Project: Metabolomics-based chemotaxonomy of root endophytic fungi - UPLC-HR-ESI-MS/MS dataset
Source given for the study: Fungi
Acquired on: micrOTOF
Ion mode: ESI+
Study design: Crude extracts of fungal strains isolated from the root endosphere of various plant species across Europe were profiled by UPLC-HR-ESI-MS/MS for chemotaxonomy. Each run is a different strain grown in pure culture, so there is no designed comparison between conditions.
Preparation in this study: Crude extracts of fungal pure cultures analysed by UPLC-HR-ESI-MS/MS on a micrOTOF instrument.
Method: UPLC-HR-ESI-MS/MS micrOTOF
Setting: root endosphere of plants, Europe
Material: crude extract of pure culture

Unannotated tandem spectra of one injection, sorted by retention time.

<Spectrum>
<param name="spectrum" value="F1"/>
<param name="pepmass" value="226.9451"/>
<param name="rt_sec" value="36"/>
<mz>95.0170 95.9665 98.0872 98.0935 99.9641 99.9705 110.0085 110.0551 113.9600 117.9813 122.0653 124.0662 130.9500 133.0588 137.0664 146.0265 146.0802 147.1029 165.0665 210.1122</mz>
<intensity>575 674 724 549 624 599 624 599 999 824 874 749 749 949 899 799 624 924 949 949</intensity>
</Spectrum>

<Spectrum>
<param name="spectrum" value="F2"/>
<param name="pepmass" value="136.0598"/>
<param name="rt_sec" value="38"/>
<mz>97.0021 97.0083 97.0146 106.0350 106.0416 106.0481 106.0546</mz>
<intensity>644 644 354 387 935 999 451</intensity>
</Spectrum>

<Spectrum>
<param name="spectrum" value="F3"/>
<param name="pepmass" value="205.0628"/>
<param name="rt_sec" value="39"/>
<mz>95.0170 95.0232 96.0039 97.0208 97.0271 97.0333 100.0785 100.0848 101.9294 101.9358 102.0962 108.0720 109.0712 111.0300 111.0366 111.0433 124.0732 137.0961 137.1036 143.0867 143.0943 146.0495 146.0572 161.0522 161.0602 163.0977 164.0237 164.0318</mz>
<intensity>490 654 581 908 999 581 509 490 509 618 490 454 472 454 745 527 472 509 581 763 599 618 527 472 599 472 618 527</intensity>
</Spectrum>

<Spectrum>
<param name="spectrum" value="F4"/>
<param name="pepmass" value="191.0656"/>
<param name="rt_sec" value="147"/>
<mz>102.0448 103.0546 105.0303 105.0694 107.0511 115.0541 116.0577 121.0640 130.0359 131.0445 134.0349 147.0412 148.0441 156.9045 176.0465 191.0667</mz>
<intensity>573 843 275 453 577 999 462 453 515 551 258 480 266 258 653 249</intensity>
</Spectrum>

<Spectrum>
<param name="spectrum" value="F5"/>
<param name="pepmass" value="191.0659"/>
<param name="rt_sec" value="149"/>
<mz>103.0546 105.0694 106.0416 107.0445 115.0541 120.0529 121.0640 130.0359 131.0445 145.0611 147.0412 161.0602 176.0465</mz>
<intensity>807 794 274 315 934 407 999 592 421 452 828 294 910</intensity>
</Spectrum>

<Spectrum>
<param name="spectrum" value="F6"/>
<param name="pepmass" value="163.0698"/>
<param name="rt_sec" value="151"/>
<mz>97.9614 97.9677 97.9740 103.0481 117.0519 120.0738 130.0432 135.0809 148.0441</mz>
<intensity>742 942 514 999 913 485 571 714 856</intensity>
</Spectrum>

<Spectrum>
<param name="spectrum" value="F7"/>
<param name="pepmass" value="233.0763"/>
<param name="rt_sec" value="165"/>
<mz>105.0694 109.0381 115.0473 123.0426 127.0335 128.1238 129.0673 137.0218 137.0738 145.0611 146.0955 147.0489 148.0518 175.0367 180.0718 207.0853</mz>
<intensity>773 284 372 394 299 241 627 270 248 270 233 999 438 292 262 299</intensity>
</Spectrum>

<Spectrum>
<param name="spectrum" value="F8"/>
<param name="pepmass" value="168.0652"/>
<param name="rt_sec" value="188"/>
<mz>98.9697 98.9760 103.0481 118.9490 123.1130 134.0863 139.1112 168.0663</mz>
<intensity>450 300 824 799 999 575 350 549</intensity>
</Spectrum>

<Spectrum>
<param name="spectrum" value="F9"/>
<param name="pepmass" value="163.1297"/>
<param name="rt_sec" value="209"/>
<mz>100.9827 100.9890 100.9954 101.0018 108.0918 108.0984 115.0473 115.0541 115.0609</mz>
<intensity>466 932 766 333 466 466 733 999 533</intensity>
</Spectrum>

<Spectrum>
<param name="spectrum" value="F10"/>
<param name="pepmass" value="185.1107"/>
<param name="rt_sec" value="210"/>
<mz>102.1218 104.9977 105.0693 109.0182 114.9452 115.0405 117.0381 121.0151 128.9374 131.0300 134.1010 146.8949 147.0335 168.0499</mz>
<intensity>529 470 627 470 353 411 568 470 490 568 509 627 999 666</intensity>
</Spectrum>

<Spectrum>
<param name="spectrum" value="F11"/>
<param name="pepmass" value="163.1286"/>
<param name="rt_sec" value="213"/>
<mz>116.0440 116.0508 116.0577 116.0645</mz>
<intensity>521 999 956 434</intensity>
</Spectrum>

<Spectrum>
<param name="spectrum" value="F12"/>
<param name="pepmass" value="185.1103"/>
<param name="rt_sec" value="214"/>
<mz>103.1190 111.0032 115.9756 129.0673 131.0808 152.0112 155.0645</mz>
<intensity>685 371 514 999 542 714 342</intensity>
</Spectrum>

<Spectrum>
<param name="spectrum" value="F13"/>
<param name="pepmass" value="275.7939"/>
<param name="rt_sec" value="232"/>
<mz>95.0417 95.0789 95.0851 95.0913 95.0975 97.0208 97.0271 105.0693 107.0774 117.0656 118.0641 119.0668 120.0668 121.0290 121.0570 123.0707 133.0954 135.0736 146.0571 148.0595 164.0155 165.0583</mz>
<intensity>195 451 719 699 426 292 288 280 235 183 402 601 223 231 597 240 280 678 207 272 325 999</intensity>
</Spectrum>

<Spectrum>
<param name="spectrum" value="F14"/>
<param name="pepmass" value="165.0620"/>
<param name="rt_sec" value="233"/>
<mz>95.0479 95.0541 95.0603 107.0379 107.0445 107.0511 151.0184 151.0262 151.0340</mz>
<intensity>551 999 827 551 999 792 344 723 723</intensity>
</Spectrum>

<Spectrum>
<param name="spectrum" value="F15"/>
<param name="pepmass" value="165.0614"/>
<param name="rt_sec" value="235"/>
<mz>98.9950 99.0013 99.0076 104.0563 104.0627 104.0692 107.0445 107.0511 107.0576 107.0642</mz>
<intensity>368 561 386 158 368 350 596 999 806 386</intensity>
</Spectrum>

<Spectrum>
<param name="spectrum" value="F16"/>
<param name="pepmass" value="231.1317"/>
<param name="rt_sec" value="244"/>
<mz>97.0020 97.0083 97.0145 97.0208 97.0271 106.9985 107.0774 116.0645 117.0656 121.0640 122.0723 135.0735 142.0705 142.1008 143.0715 153.0622 159.0755 161.1005 162.0693 165.0664</mz>
<intensity>405 376 376 550 594 420 420 391 478 753 449 637 999 941 434 709 869 492 478 391</intensity>
</Spectrum>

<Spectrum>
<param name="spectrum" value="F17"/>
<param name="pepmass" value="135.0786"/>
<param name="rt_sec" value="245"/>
<mz>98.5027 98.5090 98.5153 125.1082</mz>
<intensity>685 999 685 228</intensity>
</Spectrum>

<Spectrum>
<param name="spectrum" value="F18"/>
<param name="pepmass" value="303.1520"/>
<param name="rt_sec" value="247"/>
<mz>95.0789 95.0851 95.0913 97.0208 97.0271 97.0333 97.0396 105.0693 105.0759 107.0839 113.0533 113.0601 121.0500 121.0570 121.0640 121.0710 125.0229 135.0662 135.0735 135.0809 143.0715 143.0791 143.0867 161.0844 161.0924 161.1005 165.0827 259.1525</mz>
<intensity>611 738 389 626 999 745 341 468 373 396 428 373 341 729 848 579 333 516 714 539 373 555 523 595 650 357 309 365</intensity>
</Spectrum>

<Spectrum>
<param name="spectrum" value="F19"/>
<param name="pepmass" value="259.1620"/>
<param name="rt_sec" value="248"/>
<mz>95.0789 95.0975 104.0563 117.9330 121.0430 121.0500 121.0570 123.0425 123.0496 129.0673 131.0300 131.0372 131.0445 131.0518 133.0074 144.0455 144.0531 149.0658 157.0875 157.0954 157.1034 158.9874 161.1086 175.1039 175.1123 187.0932 200.1527 217.1013</mz>
<intensity>549 483 549 483 616 766 733 566 633 466 749 999 882 483 649 566 516 633 633 616 500 500 533 483 549 483 666 533</intensity>
</Spectrum>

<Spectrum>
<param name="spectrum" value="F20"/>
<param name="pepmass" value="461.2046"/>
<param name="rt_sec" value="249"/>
<mz>95.0789 95.0851 95.0913 119.0668 123.0637 133.0954 135.0735 137.0887 138.0943 145.0916 147.0258 153.0544 165.0827 167.0634 179.1101 189.0529 259.1525 261.1705 267.1261 273.1489 411.6515 411.6773 411.7546</mz>
<intensity>325 379 227 469 250 340 288 939 530 242 242 235 272 643 235 227 477 371 265 272 999 605 454</intensity>
</Spectrum>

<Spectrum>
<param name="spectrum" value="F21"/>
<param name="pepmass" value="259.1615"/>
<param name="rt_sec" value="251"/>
<mz>97.0583 97.0646 97.0709 97.9677 97.9740 100.9316 101.0592 108.0522 112.9588 115.0541 115.0609 118.9352 118.9421 118.9490 118.9559 119.0737 119.0807 119.0876 121.0500 121.0570 121.0640 121.0710 144.9540 144.9616 144.9693 147.1105 147.1182 155.0645</mz>
<intensity>535 717 383 353 363 323 363 313 404 626 555 444 838 737 373 646 989 666 596 999 949 434 313 484 353 414 394 343</intensity>
</Spectrum>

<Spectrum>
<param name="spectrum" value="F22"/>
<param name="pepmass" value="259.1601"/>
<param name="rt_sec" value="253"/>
<mz>97.0646 97.0709 97.0834 100.0721 100.9635 100.9699 101.0273 101.0337 101.0592 107.0379 107.0445 107.0511 107.0839 107.0905 109.0977 117.0656 121.0640 126.0833 126.0904 129.0601 129.0673 142.0705 142.0781 147.0720 147.1028 147.1105 161.0924 163.0328</mz>
<intensity>624 482 518 518 553 642 535 660 500 624 999 714 963 892 589 571 553 642 518 589 589 696 571 571 518 535 535 553</intensity>
</Spectrum>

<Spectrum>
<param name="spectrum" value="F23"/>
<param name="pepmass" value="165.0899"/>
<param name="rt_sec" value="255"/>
<mz>103.0545 107.0379 109.0646 122.9862</mz>
<intensity>928 856 892 999</intensity>
</Spectrum>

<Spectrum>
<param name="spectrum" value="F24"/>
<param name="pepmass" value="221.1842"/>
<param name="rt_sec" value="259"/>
<mz>97.9614 97.9677 97.9740 99.0455 100.9699 105.0693 107.0839 107.0905 107.0971 109.0977 109.1044 113.9600 113.9668 115.0541 119.0114 119.0183 119.0252 119.0945 119.1014 120.0529 120.0598 120.0668 133.0880 133.0954 141.0052 141.0127 146.0571 146.0648</mz>
<intensity>464 714 446 428 428 482 553 999 767 446 446 410 446 446 696 803 482 410 428 482 785 518 428 624 571 518 446 518</intensity>
</Spectrum>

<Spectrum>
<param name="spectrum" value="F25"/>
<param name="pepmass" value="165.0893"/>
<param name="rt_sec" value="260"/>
<mz>95.0727 95.0789 95.0851 95.0913 103.0416 103.0481 103.0545 103.0610 115.0541 115.0609 115.0677</mz>
<intensity>333 878 999 545 363 696 605 333 575 757 363</intensity>
</Spectrum>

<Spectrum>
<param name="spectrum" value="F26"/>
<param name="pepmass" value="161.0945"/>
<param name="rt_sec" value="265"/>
<mz>100.0721 100.0784 100.0848 105.0693 115.0541 117.0587 119.0391 124.0449 141.0655</mz>
<intensity>276 500 413 534 999 517 448 344 413</intensity>
</Spectrum>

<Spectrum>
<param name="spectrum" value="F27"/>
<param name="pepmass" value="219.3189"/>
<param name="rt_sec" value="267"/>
<mz>95.0727 95.0789 95.0851 95.0913 98.9823 105.0693 106.0742 107.0839 115.0541 116.0577 121.0640 124.9945 129.0745 131.0881 135.0440 135.0809 143.0791 176.0043</mz>
<intensity>417 714 549 241 209 999 263 406 307 340 324 291 252 324 241 697 351 203</intensity>
</Spectrum>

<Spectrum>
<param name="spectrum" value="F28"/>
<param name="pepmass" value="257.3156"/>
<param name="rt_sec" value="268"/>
<mz>95.0727 95.0789 95.0851 97.0521 97.0583 97.0646 97.0708 97.9614 97.9677 98.9697 98.9760 119.0807 121.0500 121.0570 121.0640 121.0710 121.0779 131.0736 131.0808 131.0881 135.0735 135.0809 140.0340 140.0415 144.0455 144.0531 183.1100 183.1185</mz>
<intensity>256 276 217 283 500 440 223 210 302 309 309 210 486 986 999 611 250 473 552 322 289 217 243 250 230 243 315 283</intensity>
</Spectrum>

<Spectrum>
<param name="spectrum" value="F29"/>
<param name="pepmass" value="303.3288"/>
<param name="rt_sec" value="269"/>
<mz>95.0727 95.0789 95.0851 97.0583 97.0646 105.0693 107.0511 109.0579 117.0931 119.0807 121.0570 121.0989 123.0778 129.0673 131.0881 133.0587 135.0809 135.1178 143.0867 161.0924 167.0715</mz>
<intensity>302 502 374 246 266 999 256 645 312 907 748 394 297 287 584 261 338 261 666 292 266</intensity>
</Spectrum>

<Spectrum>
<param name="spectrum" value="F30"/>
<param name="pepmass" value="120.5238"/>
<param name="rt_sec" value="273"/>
<mz>120.3383 120.3453 120.3523 120.3592</mz>
<intensity>551 999 861 344</intensity>
</Spectrum>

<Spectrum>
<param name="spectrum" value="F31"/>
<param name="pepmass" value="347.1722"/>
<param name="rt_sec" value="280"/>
<mz>95.0727 95.0789 95.0851 95.0913 99.0455 105.0628 109.0579 111.0768 112.0898 119.0806 120.0877 129.0817 131.0881 133.0954 135.1178 143.0867 145.0993 146.1108 159.1156 160.1105 161.0682 162.0935 171.1099 185.1264</mz>
<intensity>447 880 999 573 370 356 405 538 447 803 391 594 615 789 678 370 797 433 482 419 405 545 426 391</intensity>
</Spectrum>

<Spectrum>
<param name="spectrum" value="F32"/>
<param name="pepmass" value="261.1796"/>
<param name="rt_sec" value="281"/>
<mz>97.9740 105.0628 107.0445 107.0839 109.0579 115.0337 119.0876 121.0710 121.0989 122.0232 123.0778 128.0376 128.0663 131.0808 133.9981 135.0883 144.0836 147.0874 157.1034 160.0864 163.0977 191.0578</mz>
<intensity>326 706 326 586 456 304 413 532 999 326 326 326 445 803 402 326 358 467 369 380 348 326</intensity>
</Spectrum>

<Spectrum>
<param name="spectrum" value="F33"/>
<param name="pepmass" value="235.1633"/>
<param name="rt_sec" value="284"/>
<mz>95.0417 95.0479 96.9895 97.0333 97.0396 97.0583 97.0646 102.1347 105.0563 105.0628 105.0693 109.0977 109.1044 113.9600 116.0645 119.0460 119.0737 119.0806 119.0876 127.0621 127.0693 131.0881 136.0866 161.0924 161.1005 162.0612 162.0692 201.0972</mz>
<intensity>709 564 483 596 500 483 516 451 516 870 660 774 725 516 435 596 580 999 709 516 516 483 451 548 483 516 532 451</intensity>
</Spectrum>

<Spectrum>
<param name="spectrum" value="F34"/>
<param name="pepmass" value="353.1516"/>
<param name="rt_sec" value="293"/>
<mz>95.0417 106.0612 108.0588 111.0433 111.0768 113.1276 117.0656 121.0570 122.0653 122.0793 123.0496 135.0735 138.0943 161.0682 161.1005 165.0827 167.0633 171.1099 210.0753 212.0683 231.1039 349.1865</mz>
<intensity>326 348 326 565 315 315 337 391 423 391 380 402 337 380 391 521 999 348 348 369 326 337</intensity>
</Spectrum>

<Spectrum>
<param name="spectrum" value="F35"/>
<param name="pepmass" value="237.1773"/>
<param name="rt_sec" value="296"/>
<mz>100.0721 102.1282 105.0693 107.0839 108.0852 109.0977 111.0835 118.0365 119.0876 121.0919 128.0519 133.0441 133.1100 145.0916 146.9488 157.0477 165.0827 175.0703</mz>
<intensity>180 999 286 286 213 200 266 206 513 300 180 200 180 220 213 173 260 166</intensity>
</Spectrum>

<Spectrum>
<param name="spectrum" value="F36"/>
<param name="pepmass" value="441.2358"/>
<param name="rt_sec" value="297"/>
<mz>95.0851 97.0583 102.1218 119.0737 121.0640 123.0707 135.0735 149.0891 165.0827 167.0633 211.0891 257.1524 259.1627 260.1656 261.1704 411.6515 411.6772 411.7546</mz>
<intensity>341 250 277 317 999 618 739 246 631 945 324 915 793 334 294 391 378 257</intensity>
</Spectrum>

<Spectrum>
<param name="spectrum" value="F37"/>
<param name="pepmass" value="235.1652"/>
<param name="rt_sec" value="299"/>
<mz>102.1218 102.1282 102.1347 105.0693 106.0742 109.0911 109.0977 116.9694 116.9763 121.0640 121.0919 121.0989 129.0673 130.0793 130.0866 132.9562 132.9635 134.9702 134.9776 135.1105 136.0348 145.0534 145.0610 158.1317 158.1397 170.0564 170.0647 219.9742</mz>
<intensity>812 999 541 541 562 645 770 645 645 562 583 541 541 916 853 603 666 562 520 624 624 541 728 541 708 541 728 624</intensity>
</Spectrum>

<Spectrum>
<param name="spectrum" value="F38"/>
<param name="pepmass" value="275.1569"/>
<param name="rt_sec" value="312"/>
<mz>97.0271 97.0333 100.9316 105.0693 114.9792 117.9330 119.0321 119.0876 121.0011 121.0640 122.0723 128.0591 130.0649 133.0954 135.0809 150.0444 161.0844 173.1011 187.1019 195.0907</mz>
<intensity>131 111 91 287 104 101 95 199 104 999 118 134 140 91 186 124 101 111 104 157</intensity>
</Spectrum>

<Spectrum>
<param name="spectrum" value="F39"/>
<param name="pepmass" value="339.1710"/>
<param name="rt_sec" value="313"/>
<mz>95.0727 95.0789 95.0851 107.0839 109.0646 111.0500 119.0807 121.0640 123.0848 133.1027 145.0840 155.0645 165.0827 167.0715 181.0789</mz>
<intensity>213 401 348 307 237 454 323 999 328 348 397 364 430 962 884</intensity>
</Spectrum>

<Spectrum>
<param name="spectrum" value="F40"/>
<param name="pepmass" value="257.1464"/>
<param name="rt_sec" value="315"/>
<mz>97.0583 97.0646 97.0708 105.0563 105.0628 105.0693 105.0758 105.0824 107.0445 118.9352 118.9421 118.9490 120.0598 121.0500 121.0570 121.0640 121.0710 122.0653 135.0735 135.0809 135.0883 135.1105 135.1178 136.0200 136.0274 167.0715 180.0803 185.0919</mz>
<intensity>375 554 351 312 788 999 804 523 289 390 539 343 297 336 734 656 304 351 562 609 359 320 281 336 304 258 258 258</intensity>
</Spectrum>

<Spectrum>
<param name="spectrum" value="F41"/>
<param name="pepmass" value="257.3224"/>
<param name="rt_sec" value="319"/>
<mz>95.0541 95.0603 95.0789 95.0851 95.0913 97.0208 97.0271 97.0333 97.0521 97.0583 97.0646 107.0445 107.0511 111.0232 121.0500 121.0570 121.0640 121.0710 121.0779 123.0637 123.0707 123.0778 123.0848 123.0919 126.0262 145.0916 155.0803 155.0882</mz>
<intensity>239 182 186 255 182 206 287 198 267 287 206 275 243 174 283 744 999 676 279 283 595 724 550 226 178 222 174 182</intensity>
</Spectrum>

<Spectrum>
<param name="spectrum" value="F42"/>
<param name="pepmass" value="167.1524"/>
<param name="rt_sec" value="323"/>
<mz>95.0356 95.0417 96.9520 96.9583 96.9645 97.0208 97.0271 97.0333 97.0396 97.0458 101.0529 101.0592 106.9919 107.0379 107.0445 107.0511 107.0576 107.0642 108.0522 109.0447 109.0513 109.0579 109.0911 109.0977 109.1044 121.0570 121.0640</mz>
<intensity>44 40 44 69 49 53 77 75 58 49 47 47 44 494 999 963 498 213 42 44 73 53 75 122 97 44 35</intensity>
</Spectrum>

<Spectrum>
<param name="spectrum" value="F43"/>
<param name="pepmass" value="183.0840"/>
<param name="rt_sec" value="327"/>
<mz>95.0727 95.0789 95.0851 98.9697 98.9760 98.9823 100.9316 100.9380 100.9444 109.0911 109.0977 109.1044 109.1110 110.1017 110.1084 126.9619 126.9691 126.9762 141.0580 141.0655 141.0731 163.0977 163.1058 163.1139 163.1220</mz>
<intensity>571 999 738 380 785 642 404 571 309 333 642 595 309 500 595 428 785 571 333 690 595 309 880 999 500</intensity>
</Spectrum>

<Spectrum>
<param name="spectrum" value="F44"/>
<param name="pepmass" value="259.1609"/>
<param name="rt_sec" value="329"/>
<mz>95.0789 95.0851 97.0208 97.0271 100.9635 105.0628 115.0405 116.0577 117.0725 119.0737 121.0640 122.0512 123.0778 125.0656 131.0808 135.0735 136.0052 145.0993</mz>
<intensity>214 196 283 335 237 416 243 289 260 289 999 283 473 237 191 774 208 266</intensity>
</Spectrum>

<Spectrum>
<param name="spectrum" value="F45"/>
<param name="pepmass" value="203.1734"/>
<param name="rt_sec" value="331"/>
<mz>95.0727 95.0789 95.0851 95.0913 95.0975 102.1282 105.0693 107.0379 117.0656 119.0876 131.0808 132.0862 133.0953 145.0993 147.1105 159.1075 173.1262 183.9876</mz>
<intensity>198 435 567 447 225 140 995 155 128 999 214 167 463 237 253 159 299 163</intensity>
</Spectrum>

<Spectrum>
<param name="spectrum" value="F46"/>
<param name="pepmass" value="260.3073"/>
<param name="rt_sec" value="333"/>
<mz>95.0727 95.0789 95.0851 95.0913 107.0445 109.0712 113.0398 117.0656 117.9330 121.0640 129.0745 133.0953 135.0735 135.1031 142.0705 154.0617 155.0803 191.0227 226.1489 241.1749 242.1819</mz>
<intensity>185 439 426 210 216 299 229 204 185 999 235 286 662 426 172 185 185 235 420 204 204</intensity>
</Spectrum>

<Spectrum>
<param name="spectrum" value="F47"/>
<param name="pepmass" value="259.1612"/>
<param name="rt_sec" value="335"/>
<mz>97.9677 101.0209 101.0273 107.0445 107.0511 109.0579 109.0646 114.9792 121.0570 121.0640 121.0710 121.0779 126.0761 128.9302 132.0789 132.0862 135.0662 135.0735 135.0809 135.0883 135.0957 141.9494 141.9570 149.0580 149.0658 160.0784 160.0864 241.1749</mz>
<intensity>252 198 209 368 357 236 203 214 357 593 664 406 252 225 247 269 313 856 999 604 340 198 198 230 214 225 258 214</intensity>
</Spectrum>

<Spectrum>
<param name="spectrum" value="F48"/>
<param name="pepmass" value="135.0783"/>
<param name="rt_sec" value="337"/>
<mz>116.9625 116.9694 116.9763 116.9832</mz>
<intensity>413 999 964 413</intensity>
</Spectrum>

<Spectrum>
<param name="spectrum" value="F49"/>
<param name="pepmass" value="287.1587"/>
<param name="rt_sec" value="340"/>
<mz>102.1411 105.0563 105.0628 105.0693 105.0758 117.0656 121.0989 126.9404 133.1027 133.1100 143.0791 143.0867 145.0840 147.0797 147.0874 147.0951 155.0645 155.0724 155.0803 167.0633 167.0715 170.1061 170.1144 183.1185 188.9044 188.9131 232.1187 256.8572</mz>
<intensity>402 436 884 999 746 482 436 413 425 379 471 539 379 390 539 390 390 643 494 448 436 413 379 390 379 425 390 494</intensity>
</Spectrum>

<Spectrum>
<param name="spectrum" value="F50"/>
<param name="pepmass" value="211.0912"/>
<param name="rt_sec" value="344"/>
<mz>98.0494 98.0557 105.0498 109.0977 118.0365 121.0710 122.0723 130.0721 135.0514 144.9998 150.9872 154.0696 163.0328 167.0798 178.0238 180.0462 190.1197</mz>
<intensity>609 707 682 779 439 512 634 779 682 779 487 975 414 731 609 999 390</intensity>
</Spectrum>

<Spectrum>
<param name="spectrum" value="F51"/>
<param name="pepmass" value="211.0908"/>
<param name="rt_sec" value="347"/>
<mz>96.0349 96.0412 96.0474 97.0583 97.0646 99.0329 99.0392 99.0455 105.0628 105.0693 107.0445 107.0511 111.0366 111.0433 117.0656 121.0500 121.0570 121.0640 121.0710 121.0779 123.0355 123.0425 135.0809 137.0886 137.0961 142.9955 182.0887 182.0973</mz>
<intensity>156 246 180 188 205 164 287 221 246 213 188 197 172 172 172 369 901 999 614 254 172 197 164 213 172 197 270 262</intensity>
</Spectrum>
